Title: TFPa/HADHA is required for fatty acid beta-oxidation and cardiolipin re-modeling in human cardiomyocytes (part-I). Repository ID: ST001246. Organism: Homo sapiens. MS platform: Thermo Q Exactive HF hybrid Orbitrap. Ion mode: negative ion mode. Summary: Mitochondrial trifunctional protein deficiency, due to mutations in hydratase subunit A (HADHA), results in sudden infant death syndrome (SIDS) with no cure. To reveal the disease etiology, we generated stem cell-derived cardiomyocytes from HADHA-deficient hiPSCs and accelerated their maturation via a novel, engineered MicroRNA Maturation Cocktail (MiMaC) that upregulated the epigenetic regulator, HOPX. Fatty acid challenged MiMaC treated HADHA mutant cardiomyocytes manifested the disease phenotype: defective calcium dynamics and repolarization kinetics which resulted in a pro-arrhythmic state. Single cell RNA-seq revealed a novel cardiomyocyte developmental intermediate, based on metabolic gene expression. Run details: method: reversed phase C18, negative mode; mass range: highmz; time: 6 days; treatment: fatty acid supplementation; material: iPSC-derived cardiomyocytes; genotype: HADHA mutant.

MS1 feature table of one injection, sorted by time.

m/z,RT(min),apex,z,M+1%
1595.136,5.92,4.2e4,-,-
1593.181,5.92,3.8e4,-,-
1399.867,5.92,3.0e4,1,91
1387.868,5.92,2.8e4,1,88
1327.104,5.92,2.7e4,-,-
1647.157,5.92,2.1e4,-,-
1603.293,5.92,2.0e4,1,73
1708.252,5.92,1.9e4,1,119
1670.168,5.92,1.8e4,-,-
1672.169,5.92,1.7e4,-,-
1605.188,5.92,1.6e4,-,-
1527.186,5.92,8.7e4,-,-
1461.173,5.92,8.5e4,1,62
1567.180,5.92,6.2e4,-,-
1615.245,5.92,5.9e4,1,101
1576.275,5.92,5.9e4,1,96
1620.155,5.92,5.3e4,1,97
1499.117,5.92,5.2e4,-,-
1655.276,5.92,4.0e4,1,114
1668.221,5.92,3.8e4,1,107
1328.850,5.92,3.8e4,1,54
1641.256,5.92,2.4e4,1,103
1602.294,5.93,1.9e4,-,-
1277.088,5.93,8.2e4,-,-
1327.847,5.93,4.9e4,-,-
1697.251,5.93,2.0e4,1,119
1608.189,5.94,8.9e4,-,-
1594.133,5.94,4.3e4,-,-
1525.131,5.94,2.7e4,-,-
1345.115,5.94,2.1e4,1,120
1688.175,5.94,2.0e4,1,113
1711.257,5.94,1.8e4,1,90
1618.199,5.94,8.3e4,-,-
1529.198,5.94,1.8e4,-,-
1339.947,5.94,1.6e4,-,-
1566.217,5.94,5.3e4,-,-
1714.230,5.94,2.0e4,-,-
1619.204,5.94,7.9e4,-,-
1570.140,5.95,5.6e4,-,-
1636.203,5.95,4.3e4,-,-
1466.147,5.95,3.3e4,1,31
1647.232,5.95,3.2e4,-,-
1612.144,5.95,2.6e4,1,101
1700.206,5.95,2.5e4,1,107
1715.228,5.95,2.1e4,-,-
1649.228,5.95,2.0e4,-,-
1565.216,5.95,6.7e4,1,97
1637.196,5.95,3.4e4,-,-
1648.236,5.95,3.0e4,-,-
1462.118,5.96,1.0e5,1,87
1605.253,5.96,7.5e4,-,-
1571.138,5.96,7.1e4,-,-
1658.235,5.96,4.9e4,1,103
1550.136,5.96,4.6e4,-,-
1596.141,5.96,4.4e4,-,-
1497.906,5.96,3.2e4,-,-
1591.235,5.96,3.2e4,1,124
1644.241,5.96,2.8e4,1,91
1653.166,5.96,2.7e4,-,-
1642.135,5.97,2.0e4,-,-
1601.142,5.97,1.8e4,-,-
1561.172,5.97,2.3e4,-,-
1650.189,5.97,7.0e4,1,90
1669.166,5.97,1.6e4,1,55
1664.188,5.97,6.0e4,1,96
1678.208,5.97,4.8e4,1,52
1551.139,5.97,3.8e4,-,-
1602.176,5.97,3.2e4,-,-
1600.137,5.97,3.0e4,-,-
1604.184,5.97,3.0e4,-,-
1498.909,5.97,2.5e4,1,51
1673.243,5.97,1.8e4,-,-
1356.132,5.97,1.7e4,-,-
1732.192,5.97,1.6e4,1,84
1719.188,5.97,1.5e4,-,-
1265.846,5.98,2.1e4,1,70
1663.198,5.98,2.5e4,-,-
1631.274,5.98,1.0e5,1,95
1542.179,5.98,7.7e4,-,-
1676.206,5.98,7.6e4,1,103
1690.223,5.98,5.7e4,1,96
1597.157,5.98,5.0e4,-,-
1563.221,5.98,3.7e4,-,-
1561.203,5.98,3.4e4,-,-
1354.124,5.98,3.4e4,1,92
1603.183,5.98,2.9e4,-,-
1578.161,5.98,2.7e4,-,-
1668.173,5.98,2.4e4,-,-
1699.267,5.98,1.7e4,1,131
1758.209,5.98,1.6e4,1,82
1617.248,5.99,6.9e4,1,88
1643.261,6.00,1.1e5,1,92
1606.251,6.00,6.0e4,1,74
1598.139,6.00,4.5e4,1,79
1543.186,6.00,2.6e4,-,-
1567.188,6.00,7.7e4,-,-
1527.162,6.00,4.8e4,-,-
1642.246,6.00,4.6e4,-,-
1628.210,6.00,3.4e4,1,110
1518.077,6.00,3.0e4,1,119
1725.276,6.00,2.6e4,1,111
1720.223,6.00,2.0e4,-,-
1739.294,6.00,1.9e4,1,89
1500.125,6.00,1.8e4,-,-
1695.192,6.00,1.8e4,-,-
1648.200,6.00,1.7e4,-,-
1642.137,6.00,1.7e4,-,-
1577.156,6.01,3.4e4,-,-
1688.202,6.01,2.8e4,-,-
1552.162,6.01,3.3e4,-,-
1521.108,6.02,7.1e4,-,-
1526.154,6.02,5.0e4,-,-
1785.225,6.02,1.6e4,-,-
1396.135,6.02,4.8e4,1,80
1555.210,6.02,4.6e4,-,-
1719.230,6.02,3.9e4,-,-
1689.209,6.03,2.9e4,-,-
1626.157,6.03,5.9e4,-,-
1586.107,6.03,3.7e4,1,133
1534.121,6.03,3.3e4,1,91
1716.240,6.03,9.5e4,1,111
1553.196,6.03,9.4e4,1,97
1345.113,6.03,4.9e4,1,101
1508.105,6.03,4.3e4,1,106
1529.193,6.03,4.2e4,-,-
1528.157,6.03,3.2e4,-,-
1487.129,6.03,3.2e4,-,-
1381.955,6.03,3.1e4,1,102
1555.923,6.03,2.7e4,1,107
1479.986,6.03,2.4e4,1,33
1267.869,6.03,2.3e4,1,71
1293.897,6.03,1.8e4,1,46
1407.981,6.03,1.6e4,1,62
1339.908,6.03,1.6e4,1,75
1415.094,6.04,4.9e4,1,92
1714.145,6.04,2.6e4,1,97
1556.402,6.04,2.2e4,1,110
1619.147,6.04,1.6e4,-,-
1586.218,6.05,4.2e4,-,-
1304.105,6.05,2.0e4,1,47
1563.107,6.06,4.2e4,-,-
1303.102,6.06,2.4e4,-,-
1587.223,6.06,2.3e4,-,-
1707.157,6.06,1.8e4,1,70
1557.358,6.06,1.6e4,-,-
1641.162,6.06,7.2e4,-,-
1502.155,6.06,4.3e4,1,100
1649.244,6.06,2.6e4,-,-
1624.139,6.06,8.8e4,1,114
1484.106,6.06,4.9e4,1,102
1669.262,6.06,2.1e4,1,83
1672.250,6.06,1.6e4,1,92
1591.168,6.07,5.4e4,-,-
1269.082,6.07,3.7e4,1,80
1613.200,6.07,3.1e4,-,-
1627.162,6.07,2.9e4,1,85
1543.165,6.07,2.8e4,-,-
1742.258,6.07,2.0e4,1,89
1606.193,6.07,1.9e4,-,-
1720.201,6.07,1.8e4,-,-
1292.897,6.07,1.7e4,-,-
1730.241,6.07,1.5e4,-,-
1616.112,6.07,2.2e4,-,-
1619.153,6.07,2.1e4,-,-
1706.149,6.07,1.9e4,-,-
1668.256,6.07,1.5e4,-,-
1614.115,6.08,2.9e4,-,-
1728.239,6.08,2.4e4,1,118
1572.139,6.08,1.6e4,-,-
1642.143,6.09,3.3e4,1,52
1586.091,6.09,2.6e4,-,-
1721.180,6.09,2.0e4,-,-
1589.154,6.09,1.1e5,-,-
1574.136,6.09,4.8e4,1,87
1686.263,6.09,1.7e4,1,103
1596.167,6.10,1.6e4,1,99
1656.134,6.10,1.5e4,1,107
1631.249,6.10,1.8e4,-,-
1277.843,6.10,1.7e4,1,77
1672.266,6.10,1.5e4,-,-
1590.160,6.10,8.8e4,-,-
1446.092,6.10,7.3e4,1,83
1614.172,6.10,6.6e4,1,111
1591.137,6.10,6.0e4,-,-
1535.181,6.10,5.4e4,-,-
1537.100,6.10,4.9e4,-,-
1530.200,6.10,3.9e4,1,34
1600.157,6.10,3.6e4,1,82
1471.091,6.10,3.2e4,-,-
1468.071,6.10,3.0e4,1,96
1210.805,6.10,3.0e4,1,63
1598.166,6.10,2.9e4,-,-
1592.098,6.10,2.5e4,1,66
1365.078,6.10,2.3e4,1,88
1503.183,6.10,2.2e4,-,-
1434.090,6.10,2.0e4,-,-
1543.079,6.10,1.8e4,-,-
1478.114,6.10,1.8e4,-,-
1670.154,6.10,1.6e4,1,90
1493.075,6.10,1.5e4,-,-
